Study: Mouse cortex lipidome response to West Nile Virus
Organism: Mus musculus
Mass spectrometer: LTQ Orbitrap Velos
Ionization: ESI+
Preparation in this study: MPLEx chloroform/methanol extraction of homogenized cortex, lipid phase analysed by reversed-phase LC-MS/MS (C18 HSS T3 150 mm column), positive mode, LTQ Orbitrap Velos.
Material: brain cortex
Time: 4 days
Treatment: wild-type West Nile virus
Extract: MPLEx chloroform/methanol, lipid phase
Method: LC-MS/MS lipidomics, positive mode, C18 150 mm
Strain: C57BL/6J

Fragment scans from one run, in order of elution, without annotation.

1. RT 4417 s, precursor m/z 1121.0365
451.5414	28
468.4466	14
479.5345	39
586.7021	13
725.6168	25
735.4733	14
763.8541	24
809.8790	17
1063.2877	9
1063.9670	43
1070.2345	21
1073.0925	30
1076.2523	32
1077.1182	32
1078.1010	32
1080.1400	26
1093.1560	31
1102.7892	100
1103.3970	42
1104.6107	10

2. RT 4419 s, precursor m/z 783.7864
183.9381	24
185.0254	2
387.2206	4
480.7523	3
537.5991	2
539.4749	2
564.3397	2
600.6849	3
601.7258	3
603.6331	9
621.6865	3
682.0333	2
685.6388	6
723.4202	5
724.5465	47
725.5959	4
765.8879	6
766.7449	8
783.7766	100

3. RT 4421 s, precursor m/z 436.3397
98.9839	100
210.9489	10
212.9466	7

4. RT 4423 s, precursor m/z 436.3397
154.1154	9
164.0378	8
165.0675	9
172.9878	18
211.0091	33
278.1620	9
308.2551	10
319.2026	13
320.9434	12
322.0859	20
322.9315	100
323.9633	95
325.0111	76
325.9721	20
327.0071	39
333.3790	12
340.3810	15
347.1319	8
350.3562	12
362.4459	13
372.4008	10
377.3928	13
391.2090	90
400.4667	8
405.2834	8
418.3586	80
419.4041	40
427.8462	16

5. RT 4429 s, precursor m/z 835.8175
184.0078	22
223.1202	3
347.2440	3
372.7946	3
441.1524	4
452.8205	4
455.2944	2
481.3891	4
564.8245	5
571.4922	3
609.4783	5
615.6980	5
621.6508	4
629.6179	5
636.5344	7
653.6161	3
686.8831	4
700.8051	5
711.6613	4
748.8002	3
776.2733	27
779.9644	5
799.7372	6
801.4143	3
802.7744	4
817.7466	17
818.4943	9
835.8071	100

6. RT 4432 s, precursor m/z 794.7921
297.2535	6
311.2795	9
325.3304	28
353.3244	35
367.4016	9
381.4569	30
409.4394	40
423.3938	31
451.4900	34
465.5414	6
479.5331	100
521.6686	13
535.6818	31
614.6177	13
653.7072	21
703.8719	7
731.4528	6
758.5756	10
759.4629	6
761.9037	8
777.0432	20
777.8177	12

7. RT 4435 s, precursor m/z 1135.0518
247.9658	8
349.3660	12
493.4886	53
707.6395	14
721.8475	48
777.6160	18
803.8448	13
861.9321	29
959.8271	12
1035.1292	17
1047.1650	73
1072.9393	24
1075.2340	16
1079.0985	100
1082.3052	28
1086.1545	31
1093.3236	20
1097.4950	42
1116.3328	17
1117.4003	54
1122.9806	42

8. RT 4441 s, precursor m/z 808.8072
184.1006	13
339.3516	12
354.3945	7
367.3199	39
368.3718	39
382.4182	6
395.4362	39
396.4603	46
409.4588	5
410.4050	5
423.5097	80
424.4819	100
437.5376	4
438.4619	9
451.4103	74
452.5347	65
465.4800	7
480.5597	69
494.5867	16
507.6796	15
508.5860	17
629.8307	9
683.9165	4
711.7466	13
791.8569	10
792.7603	10

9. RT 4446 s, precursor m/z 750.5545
364.3434	18
367.2845	12
398.1995	28
435.0024	21
452.4204	26
498.3504	15
500.5262	38
537.6031	14
561.6031	19
592.6051	31
609.6449	25
620.4265	23
623.8414	14
629.8647	21
634.4507	18
650.4454	23
652.6713	42
661.6650	16
665.3503	16
674.5371	29
685.7357	19
687.4445	13
689.5215	24
690.9362	34
707.6461	43
708.8206	13
731.7312	62
732.7292	100

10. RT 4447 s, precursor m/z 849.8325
191.1365	20
241.2966	21
291.1614	25
343.3821	21
421.4095	25
471.3802	39
477.2500	51
487.3541	24
529.2923	23
549.6867	39
576.4152	47
611.9177	12
637.3596	39
642.7800	21
643.7274	13
650.0747	21
687.8492	56
710.0614	14
712.8701	20
719.7096	94
729.3551	35
778.8990	46
793.8484	34
807.7076	36
814.2710	55
820.8550	14
823.0264	78
832.9338	100

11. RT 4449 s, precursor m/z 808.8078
184.0765	5
185.0045	8
279.3050	18
311.2857	7
339.4068	38
360.1284	7
367.4319	98
381.4092	14
395.4597	14
423.2878	100
429.0619	7
451.5422	40
465.5197	8
470.1911	9
479.5751	82
507.5998	38
508.9422	8
521.4260	8
535.7074	22
573.3256	5
609.7036	15
616.6028	7
639.7460	7
673.6785	11
714.2727	12
790.2491	8
791.3142	30

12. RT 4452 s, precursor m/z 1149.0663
328.7675	11
375.3050	11
479.4589	25
614.7809	26
707.7374	26
749.8895	11
784.9999	14
819.6663	15
834.9796	24
953.4667	8
961.2158	35
997.7864	44
1051.3347	40
1057.8226	13
1061.3264	12
1087.2058	23
1089.0769	23
1091.2373	13
1092.1233	36
1103.1654	21
1104.9602	65
1105.8497	58
1111.4302	22
1113.3319	12
1130.4885	34
1131.1704	100
1131.8195	33
1147.0825	7

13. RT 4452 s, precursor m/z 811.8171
124.9997	4
184.0729	100
185.0766	12
264.2680	8

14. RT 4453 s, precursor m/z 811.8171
184.0689	100
185.0519	6
264.1298	4
354.3133	4
399.4519	4
424.6850	6
453.3712	5
457.4608	4
525.4776	8
552.6437	8
628.6658	8
630.6418	14
631.6382	77
649.5951	26
650.2175	5
653.6204	4
656.5520	5
713.8918	7
751.6261	10
752.5487	25
753.6649	7
793.7559	27
794.6838	28

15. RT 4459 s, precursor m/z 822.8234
339.3080	7
353.3367	37
354.4210	51
367.3947	20
368.3557	19
381.4615	65
382.3603	53
395.4413	22
396.4623	20
409.4397	42
410.4491	44
423.4670	25
438.5359	27
451.5446	26
452.5544	58
465.4344	28
479.5697	61
480.5710	100
493.4976	19
494.5780	19
507.6500	32
521.4187	5
540.4215	7
552.4537	6
699.7720	5
781.8149	7
805.7712	21
806.7891	20

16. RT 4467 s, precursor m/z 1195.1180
271.2920	16
291.2277	31
383.2870	24
395.2076	13
510.0994	17
544.3655	54
655.7567	38
729.6879	36
781.8372	12
785.4371	22
841.6799	14
850.0306	28
895.7584	12
897.2808	14
917.6718	12
979.0167	17
1070.0225	26
1077.1560	18
1116.6578	26
1141.4337	24
1146.2385	23
1147.4954	36
1148.3999	51
1154.9373	15
1158.0861	18
1176.3774	28
1177.2981	100
1178.1975	76

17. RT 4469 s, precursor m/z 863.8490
195.1658	2
201.2111	4
213.1281	3
220.9369	4
406.4760	2
453.2299	6
543.4488	3
545.3164	4
559.6208	4
575.6200	7
591.7925	8
592.8779	3
603.3702	6
663.2700	6
678.4027	5
733.7347	5
734.8079	5
742.6801	8
750.7657	3
803.7926	7
807.9900	2
820.5094	6
821.6449	4
826.9050	8
845.7434	45
846.6770	20
855.1825	10
863.8485	100

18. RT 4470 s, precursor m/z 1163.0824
451.7399	12
547.5999	13
588.6886	6
615.6436	17
693.6488	41
698.4949	7
707.8512	20
749.6993	25
777.7341	7
880.5135	15
908.1892	10
995.2153	20
1045.2855	20
1054.1550	20
1068.1924	7
1102.2295	23
1103.2389	12
1106.2953	12
1107.3849	13
1113.2393	10
1117.3684	22
1120.7124	23
1131.3892	34
1134.2485	20
1136.3505	19
1144.6461	76
1145.3810	100
1146.1321	17

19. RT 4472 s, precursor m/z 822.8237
325.3746	2
339.2551	5
345.3201	3
353.4282	6
367.3405	3
381.6553	2
392.3520	3
409.3467	2
437.6546	6
464.4003	2
507.5347	4
521.6826	5
522.4630	1
535.9207	2
549.7070	4
551.7081	3
554.7693	1
665.6178	3
711.7974	2
780.9343	3
786.2250	7
787.5149	2
796.0797	2
798.0204	3
804.8330	12
806.2339	3
806.8557	2
822.8270	100

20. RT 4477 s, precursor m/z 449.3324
99.1029	11
151.0569	17
167.0859	5
236.0989	5
267.2014	9
289.1475	6
290.1709	27
291.2322	19
295.2484	6
305.0870	5
307.2909	8
309.1812	10
319.2753	6
323.2964	10
333.3424	5
346.9182	9
376.3571	4
377.2297	6
386.4629	9
389.3481	9
390.8438	12
391.4834	11
393.3817	8
413.2638	7
431.4099	100
432.2206	5
433.2003	6
440.0298	14

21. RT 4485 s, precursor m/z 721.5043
166.1613	5
184.0219	16
281.3380	4
317.2800	5
380.8434	4
399.7102	17
437.1615	8
459.5160	5
533.5573	5
572.3575	5
579.7051	12
580.7054	21
595.3735	5
606.5782	15
619.6112	9
623.5107	10
626.9655	8
653.0922	5
660.8608	5
662.1475	27
665.6884	5
671.9280	5
676.6931	8
678.3629	5
679.9446	8
686.9003	4
703.5389	91
704.6786	100

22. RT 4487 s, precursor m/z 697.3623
215.0952	4
241.2800	5
305.2553	12
311.3359	21
323.2989	100
340.0359	23
417.2924	11
509.4105	5
573.5907	4
599.6027	37
637.6442	11
639.4139	10
650.1006	6
651.3143	6
661.6606	5
678.6744	25
679.7358	71
680.4034	73

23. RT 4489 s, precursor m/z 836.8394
184.0367	4
339.3560	6
353.3539	5
367.4211	7
381.4599	6
395.3719	5
451.4626	13
493.6557	6
508.4140	6
521.7234	3
535.6331	16
552.3407	4
563.6398	2
577.6483	2
594.6617	2
599.6000	3
651.6069	15
672.3649	3
777.8290	7
794.6792	2
798.0923	3
801.7632	3
819.3586	8
819.9734	4
821.0255	3
823.2976	2
828.7498	4
836.8311	100

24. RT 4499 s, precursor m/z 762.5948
183.9473	100
184.9765	9
663.4390	6
745.6776	22

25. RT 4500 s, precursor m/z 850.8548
353.2894	24
367.4177	13
381.3494	39
382.3430	33
395.4735	26
396.4042	12
410.4102	10
423.4791	24
424.4133	13
451.4347	13
452.6514	28
465.4811	27
480.5042	47
493.5920	24
494.5685	41
507.5128	62
508.5255	100
522.5612	28
535.6376	24
536.6655	49
577.6965	10
578.5607	10
681.1206	11
791.4852	16
793.6790	9
816.1852	11
833.8260	30
835.1031	30

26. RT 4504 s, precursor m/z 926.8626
395.3353	18
423.4279	11
451.5009	43
457.4720	30
465.4577	6
471.4057	10
479.5745	100
485.3727	53
499.5804	9
507.5499	13
513.5436	75
514.6166	7
541.5867	28
562.8889	12
648.4960	6
661.5687	11
699.6887	12
751.8037	7
782.8099	24
784.7894	6
839.4327	17
841.7399	19
853.1406	10
891.7250	13
908.3969	21
909.0845	8
909.9677	18
910.6576	9

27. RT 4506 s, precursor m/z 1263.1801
337.3433	8
339.3291	7
394.3619	8
396.3051	6
415.4143	6
435.5176	6
521.6204	13
531.5591	7
618.6790	7
668.6778	6
672.7881	7
750.9578	6
815.7750	8
850.0248	8
946.9165	9
955.9288	6
961.0760	9
1037.1362	7
1039.9666	8
1096.9253	7
1165.2725	9
1179.0770	9
1202.5126	7
1217.6447	8
1245.3230	11
1246.5066	24
1247.2504	100
1248.2264	10

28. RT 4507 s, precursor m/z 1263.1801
355.4037	9
413.6583	10
501.7333	13
613.7513	12
747.9702	24
766.8330	10
818.1669	17
863.6349	9
1090.3171	20
1095.3143	11
1125.2184	8
1165.5166	25
1173.4971	12
1183.3088	15
1184.8076	15
1202.3210	24
1205.3538	30
1206.6707	15
1215.1759	17
1216.4954	16
1218.3966	14
1227.2523	18
1230.7587	12
1244.3174	15
1245.2714	47
1246.0023	100
1247.3950	26
1255.1611	7

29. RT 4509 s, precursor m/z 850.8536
353.2979	80
381.4398	31
423.4498	16
437.5355	8
451.5050	6
479.5035	26
484.4491	10
493.5630	19
507.6159	100
521.5551	24
535.6500	60
549.5753	14
551.5777	22
563.7085	16
579.4625	8
583.5914	6
597.7551	13
599.5089	7
728.5734	6
790.4700	12
791.5195	10
792.9668	11
801.7566	10
821.9530	6
823.8241	13
832.7318	25
833.7668	21
841.6053	10

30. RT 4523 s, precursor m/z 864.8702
367.4165	35
368.3372	28
381.4575	5
395.4127	30
396.2964	18
423.3676	28
424.3263	21
451.3805	10
452.5025	13
479.5565	31
480.4916	52
493.5183	20
494.5711	7
507.5819	41
508.6140	100
521.6378	19
522.6394	24
535.6416	34
536.6079	52
549.6790	5
550.6321	5
563.5564	13
564.6460	10
683.4165	13
701.9650	7
805.4675	7
847.7162	24
848.6750	20

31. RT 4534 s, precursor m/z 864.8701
185.0476	13
211.1664	26
339.2386	21
353.3022	20
367.6600	26
395.4642	53
451.4960	23
463.3871	14
472.4886	17
479.5804	42
507.5854	100
535.6189	87
547.6820	16
549.5709	22
563.8895	33
585.6160	13
588.7883	20
620.4740	14
679.6268	42
731.9144	19
763.9012	21
782.6759	61
804.6531	18
806.7589	47
815.9949	19
829.7723	43
833.4918	15
847.4857	67

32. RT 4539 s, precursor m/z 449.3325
95.0856	6
141.1680	35
142.1718	34
143.1737	12
205.0687	8
289.1662	21
290.1670	36
291.1695	44
307.2045	7
308.1986	11
309.1104	13
337.3417	6
341.3898	17
361.3630	15
367.3134	15
371.2378	8
375.3062	13
389.1345	23
393.1433	6
403.4210	12
405.3716	9
407.3390	5
413.3092	14
414.2018	9
421.7777	6
431.2606	100
432.3029	12
440.1962	7

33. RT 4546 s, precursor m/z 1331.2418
327.0574	4
670.8077	6
747.8744	7
1023.1257	4
1159.2506	7
1165.2402	5
1315.1921	100

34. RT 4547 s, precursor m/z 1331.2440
523.6042	29
857.9541	25
871.9562	14
897.9480	30
1082.1969	37
1217.1407	11
1259.5131	25
1269.4756	29
1270.4427	38
1277.6698	49
1281.3940	49
1282.3157	38
1288.5729	13
1313.1865	80
1314.2438	100

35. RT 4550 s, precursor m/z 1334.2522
285.1534	7
439.5270	7
452.3148	7
545.7607	5
552.6595	8
622.2538	5
630.5860	9
669.5632	6
752.9774	5
781.7820	6
820.9385	5
886.8594	6
894.0376	6
935.0225	5
1025.1593	10
1050.0615	8
1059.6403	5
1097.9550	6
1151.4556	5
1194.9669	7
1260.3816	6
1274.4478	8
1288.3353	13
1300.8568	6
1304.5255	5
1316.3208	17
1317.3301	100
1319.1257	5

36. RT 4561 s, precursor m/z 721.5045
184.0972	39
184.9484	21
251.2660	13
295.2116	20
397.4124	15
449.5422	12
483.5280	11
532.1061	13
543.3257	17
573.4078	11
578.5535	22
580.4749	63
595.5253	23
606.7234	70
649.5465	12
657.6600	13
661.5065	98
662.9471	12
675.6011	22
677.3826	13
685.5912	34
694.1729	20
695.1268	21
703.0459	33
703.7163	100
704.5851	50
707.1722	21
712.6227	17

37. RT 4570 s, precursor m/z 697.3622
305.3555	10
311.3149	29
322.0397	5
323.2576	67
340.0292	31
563.2657	4
577.6337	8
599.5333	39
637.0959	17
639.2623	6
678.8868	15
680.1398	100
680.8091	8
688.7195	15

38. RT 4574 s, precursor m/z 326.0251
223.9778	4
224.9782	33
266.0049	42
266.9889	100

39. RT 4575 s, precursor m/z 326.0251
183.1361	6
212.0960	5
233.2145	4
237.7395	5
254.1213	6
265.9417	100
266.9864	48
268.1911	7
280.2516	10
284.2159	11
290.3158	9
294.2759	4
308.3355	37
309.1747	20

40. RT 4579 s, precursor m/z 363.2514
99.0946	26
149.0046	19
195.1138	4
247.0938	100
257.3097	5
265.2153	11
303.2173	8
305.0900	6
307.1501	5
327.1721	5
345.2286	28
346.1706	8

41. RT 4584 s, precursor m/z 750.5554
361.2740	24
364.2545	54
365.1779	25
366.2002	13
385.3146	15
386.2751	10
387.3394	14
390.2779	100
595.5365	5
609.6001	75
651.6470	9
652.6545	11
665.4955	4
690.5656	7
692.6624	6
705.5530	4
707.5776	9
714.7283	5
715.6400	6
732.5542	49
733.5664	21
734.5190	6

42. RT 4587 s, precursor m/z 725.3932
182.1434	5
235.1245	5
333.3249	27
340.0378	24
351.3588	100
361.2753	25
364.2362	82
365.2294	48
395.4113	6
552.4962	7
553.6188	12
595.4250	6
605.6245	10
626.9219	8
627.6755	96
649.4283	6
651.6182	8
665.8596	7
667.3922	17
680.5518	7
681.5559	19
682.5476	10
689.6182	8
690.6243	13
695.3809	9
706.8248	45
707.7218	62
708.4572	77

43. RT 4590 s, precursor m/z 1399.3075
409.3971	9
463.2035	11
465.6762	5
491.4742	5
531.6384	7
563.7781	5
599.7797	6
681.5737	6
740.8226	8
763.7848	5
779.6274	6
817.6143	6
835.8213	11
903.4479	6
954.9652	8
980.1300	5
1029.0250	11
1054.9041	7
1091.1229	7
1227.2997	12
1258.4954	5
1301.4347	8
1323.0264	7
1332.4702	6
1338.0627	5
1360.4596	7
1382.3806	13
1383.2761	100

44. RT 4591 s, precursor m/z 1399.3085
313.2078	23
339.2885	25
343.4253	26
363.4286	43
739.6599	20
803.7059	25
903.7141	24
959.8541	15
1147.1477	63
1300.3259	33
1332.2180	32
1338.6091	26
1341.6874	100
1352.5192	39
1366.4369	17
1367.6853	15
1382.3671	90

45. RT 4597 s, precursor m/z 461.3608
141.1264	60
149.0884	10
155.1296	36
191.0980	10
223.2351	6
251.2917	6
277.3195	5
289.0899	80
303.1800	59
307.2589	41
321.2821	18
327.0003	5
345.2962	7
375.9544	6
401.2184	42
402.2391	6
403.2120	8
404.3260	13
405.2186	14
412.0167	6
419.1935	10
425.2157	16
442.4843	12
443.3285	100
444.3959	15
452.5142	25
456.4027	6
461.3658	76

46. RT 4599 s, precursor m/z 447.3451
99.1320	12
141.0943	59
149.0620	5
289.0754	100
307.1419	28
429.3782	6

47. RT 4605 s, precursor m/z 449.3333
123.1543	6
141.1042	23
142.1509	14
167.1144	4
213.0524	5
219.2383	6
264.9946	5
276.9622	5
281.0291	5
289.1648	9
290.1240	23
291.2371	36
307.3623	5
308.2292	8
309.1827	5
345.2709	5
351.2941	9
365.3664	6
389.2647	27
389.8883	4
391.1964	22
403.3210	9
405.2912	15
407.4550	14
414.3772	17
417.3510	10
431.4402	100
432.3116	16

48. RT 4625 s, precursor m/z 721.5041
183.9418	31
398.0919	12
439.0456	16
491.4469	14
529.5173	15
534.4241	13
577.5657	19
580.6383	100
581.3707	12
589.5721	13
594.4614	14
595.3825	31
601.2833	14
606.1104	12
606.7422	82
619.5105	27
623.5554	38
648.7731	16
661.2898	27
663.3341	16
675.6973	21
676.6147	15
682.4673	13
685.3912	31
702.9520	20
703.6843	60
704.6373	43
712.2659	14

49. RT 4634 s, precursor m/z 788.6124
183.9863	100
647.5480	9
745.5332	10
770.6721	9

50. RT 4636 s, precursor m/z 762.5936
183.9692	100
184.8981	9
577.6154	7
621.3445	4
663.4681	5
719.5771	4
744.8430	4
745.6257	13

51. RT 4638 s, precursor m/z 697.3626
305.3164	20
311.2543	23
312.2856	15
323.2898	100
339.9628	16
373.2447	4
493.4870	6
573.6568	5
577.5867	22
588.8333	6
599.4933	69
603.5057	5
609.4028	8
636.6733	8
637.3877	21
641.4551	4
665.5946	4
678.6710	15
679.6200	40
680.4708	75
